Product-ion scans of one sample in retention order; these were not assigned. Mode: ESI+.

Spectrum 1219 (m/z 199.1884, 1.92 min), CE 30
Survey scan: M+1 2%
199.1886/100 74.0965/2 100.0756/1

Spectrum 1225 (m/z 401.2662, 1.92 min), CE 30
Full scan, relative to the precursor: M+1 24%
401.2661/100 219.2814/4 80.9478/1 92.7216/1

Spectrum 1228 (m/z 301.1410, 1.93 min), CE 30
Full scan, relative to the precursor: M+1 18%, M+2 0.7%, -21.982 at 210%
301.1414/100 217.9593/1

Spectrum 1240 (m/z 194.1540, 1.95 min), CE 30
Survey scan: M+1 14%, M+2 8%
194.1538/100 135.0440/6 98.0597/1

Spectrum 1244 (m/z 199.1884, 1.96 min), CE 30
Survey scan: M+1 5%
199.1886/100 74.0963/2 100.0758/1

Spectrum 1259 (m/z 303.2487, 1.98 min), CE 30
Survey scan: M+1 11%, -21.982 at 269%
303.2487/100 215.3438/11 174.4420/3 133.5225/2 211.7192/2 151.0636/2 77.5726/2 224.6712/2

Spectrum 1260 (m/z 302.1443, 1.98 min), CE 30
302.2454/100 302.1437/26 302.3073/3 302.1789/1

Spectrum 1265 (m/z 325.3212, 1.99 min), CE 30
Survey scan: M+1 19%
149.0230/100 150.0268/91 219.2740/26 219.2953/22 128.5883/21 112.1951/21 71.5141/20 133.5363/19 238.5470/19 95.6996/17

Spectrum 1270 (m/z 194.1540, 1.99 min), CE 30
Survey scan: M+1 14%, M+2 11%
194.1538/100 135.0441/6 98.0599/1

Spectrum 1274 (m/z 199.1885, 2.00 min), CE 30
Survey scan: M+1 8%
199.1886/100 74.0965/2

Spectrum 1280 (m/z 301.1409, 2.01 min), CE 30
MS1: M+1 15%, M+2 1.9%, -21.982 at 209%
301.1413/100

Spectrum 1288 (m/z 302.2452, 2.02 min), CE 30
302.2454/100 279.2514/3

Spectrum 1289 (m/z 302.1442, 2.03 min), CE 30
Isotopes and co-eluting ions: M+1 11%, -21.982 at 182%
302.1437/100 277.5564/2

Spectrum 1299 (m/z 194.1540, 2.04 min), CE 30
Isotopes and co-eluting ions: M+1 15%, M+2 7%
194.1539/100 135.0439/6 98.0600/1

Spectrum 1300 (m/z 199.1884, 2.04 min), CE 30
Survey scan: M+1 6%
199.1887/100 74.0965/2 83.0854/1

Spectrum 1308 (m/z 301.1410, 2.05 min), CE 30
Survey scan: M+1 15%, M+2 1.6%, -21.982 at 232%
301.1413/100 217.0451/1

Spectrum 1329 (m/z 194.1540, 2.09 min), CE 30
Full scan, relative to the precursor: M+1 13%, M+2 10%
194.1539/100 135.0439/5 98.0600/1

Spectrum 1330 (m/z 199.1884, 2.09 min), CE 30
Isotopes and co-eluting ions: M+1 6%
199.1887/100 74.0965/2 100.0754/1

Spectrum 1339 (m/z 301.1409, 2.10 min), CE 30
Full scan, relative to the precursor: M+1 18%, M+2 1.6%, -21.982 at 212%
301.1413/100 217.0462/2

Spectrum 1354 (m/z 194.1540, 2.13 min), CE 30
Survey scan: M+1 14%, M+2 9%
194.1539/100 135.0439/5 98.0600/2

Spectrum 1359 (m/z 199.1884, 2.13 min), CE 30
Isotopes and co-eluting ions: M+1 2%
199.1887/100 74.0964/2 100.0756/1

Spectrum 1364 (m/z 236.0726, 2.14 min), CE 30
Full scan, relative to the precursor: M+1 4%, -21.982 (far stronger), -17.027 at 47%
104.0706/100 219.0475/91 236.0705/10 73.0352/8 212.8698/7

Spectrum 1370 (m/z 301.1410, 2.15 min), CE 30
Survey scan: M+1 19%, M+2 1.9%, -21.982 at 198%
301.1414/100 164.9196/1

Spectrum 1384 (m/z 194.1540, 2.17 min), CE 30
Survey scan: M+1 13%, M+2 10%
194.1538/100 135.0440/5 98.0601/1

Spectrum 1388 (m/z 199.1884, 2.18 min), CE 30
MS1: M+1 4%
199.1886/100 74.0964/2 100.0756/1

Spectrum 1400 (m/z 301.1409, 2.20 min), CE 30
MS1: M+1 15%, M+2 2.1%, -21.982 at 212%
301.1413/100 301.1830/1

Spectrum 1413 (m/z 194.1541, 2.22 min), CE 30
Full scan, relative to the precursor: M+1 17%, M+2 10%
194.1538/100 135.0439/5 98.0599/1

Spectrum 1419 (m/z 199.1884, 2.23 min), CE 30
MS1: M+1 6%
199.1886/100 74.0965/2

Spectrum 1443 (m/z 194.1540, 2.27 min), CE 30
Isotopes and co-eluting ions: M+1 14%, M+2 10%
194.1539/100 135.0441/5 98.0600/1

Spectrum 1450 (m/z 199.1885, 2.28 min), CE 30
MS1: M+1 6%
199.1886/100 74.0964/1

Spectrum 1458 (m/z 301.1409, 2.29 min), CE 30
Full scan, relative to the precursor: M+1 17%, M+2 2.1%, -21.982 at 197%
301.1414/100 218.0801/1

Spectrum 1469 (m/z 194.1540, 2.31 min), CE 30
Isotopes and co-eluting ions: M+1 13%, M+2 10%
194.1538/100 135.0440/6 98.0601/1

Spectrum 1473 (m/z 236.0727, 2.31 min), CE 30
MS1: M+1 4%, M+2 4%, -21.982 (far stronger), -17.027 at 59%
219.0475/100 104.0705/90 141.0002/15 171.1190/14

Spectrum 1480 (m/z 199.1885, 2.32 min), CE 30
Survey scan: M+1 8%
199.1886/100 74.0967/2

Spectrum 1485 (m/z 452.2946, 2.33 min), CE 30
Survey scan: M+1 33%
146.8753/100 362.6829/98 295.3456/96 129.1727/90

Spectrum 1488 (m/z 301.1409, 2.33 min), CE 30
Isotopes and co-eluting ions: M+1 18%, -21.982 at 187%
301.1412/100 218.0939/1

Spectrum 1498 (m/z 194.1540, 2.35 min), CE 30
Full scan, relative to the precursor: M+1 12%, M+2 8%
194.1539/100 135.0440/5 98.0598/1

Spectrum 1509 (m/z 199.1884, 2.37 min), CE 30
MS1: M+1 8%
199.1886/100 74.0963/2

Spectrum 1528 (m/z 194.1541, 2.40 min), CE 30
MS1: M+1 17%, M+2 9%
194.1539/100 135.0441/5 98.0601/1

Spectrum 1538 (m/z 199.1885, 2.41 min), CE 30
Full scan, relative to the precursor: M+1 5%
199.1887/100 74.0966/2

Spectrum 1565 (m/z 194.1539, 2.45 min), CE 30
194.1539/100 135.0440/5 98.0598/1

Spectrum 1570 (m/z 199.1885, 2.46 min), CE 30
199.1886/100 74.0965/2 100.0756/1 83.0854/1

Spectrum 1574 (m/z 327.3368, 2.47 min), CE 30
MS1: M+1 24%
217.6663/100 217.6432/98 160.0917/46 148.8450/44

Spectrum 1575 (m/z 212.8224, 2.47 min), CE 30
88.0759/100 82.9452/95 196.1774/67 178.1674/64 191.1644/63 83.0856/61

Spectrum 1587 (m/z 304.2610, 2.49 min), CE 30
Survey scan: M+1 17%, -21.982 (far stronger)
304.2610/100 215.7986/5

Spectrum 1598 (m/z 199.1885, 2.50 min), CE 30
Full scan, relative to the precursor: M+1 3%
199.1887/100 74.0965/2 100.0759/1

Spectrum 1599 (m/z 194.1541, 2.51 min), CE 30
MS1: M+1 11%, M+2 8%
194.1539/100 135.0439/5 98.0601/2

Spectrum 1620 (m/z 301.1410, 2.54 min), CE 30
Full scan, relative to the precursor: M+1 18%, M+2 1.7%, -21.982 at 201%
301.1414/100 219.2704/1

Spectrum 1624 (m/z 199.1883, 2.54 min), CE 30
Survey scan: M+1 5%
199.1887/100 74.0965/2

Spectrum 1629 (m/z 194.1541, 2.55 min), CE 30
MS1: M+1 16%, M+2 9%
194.1538/100 135.0440/6 98.0601/1

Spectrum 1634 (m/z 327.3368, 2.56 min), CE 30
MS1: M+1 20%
80.9478/100 185.2005/78 228.0790/70 136.0246/68

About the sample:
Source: Homo sapiens
Acquired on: Thermo Q Exactive HF hybrid Orbitrap
Study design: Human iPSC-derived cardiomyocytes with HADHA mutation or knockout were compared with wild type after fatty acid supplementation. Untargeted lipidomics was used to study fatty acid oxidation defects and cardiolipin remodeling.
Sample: genotype: HADHA mutant; treatment: fatty acid supplementation; method: reversed phase C18, positive mode; material: iPSC-derived cardiomyocytes; mass range: lowmz; time: 6 days
Dataset: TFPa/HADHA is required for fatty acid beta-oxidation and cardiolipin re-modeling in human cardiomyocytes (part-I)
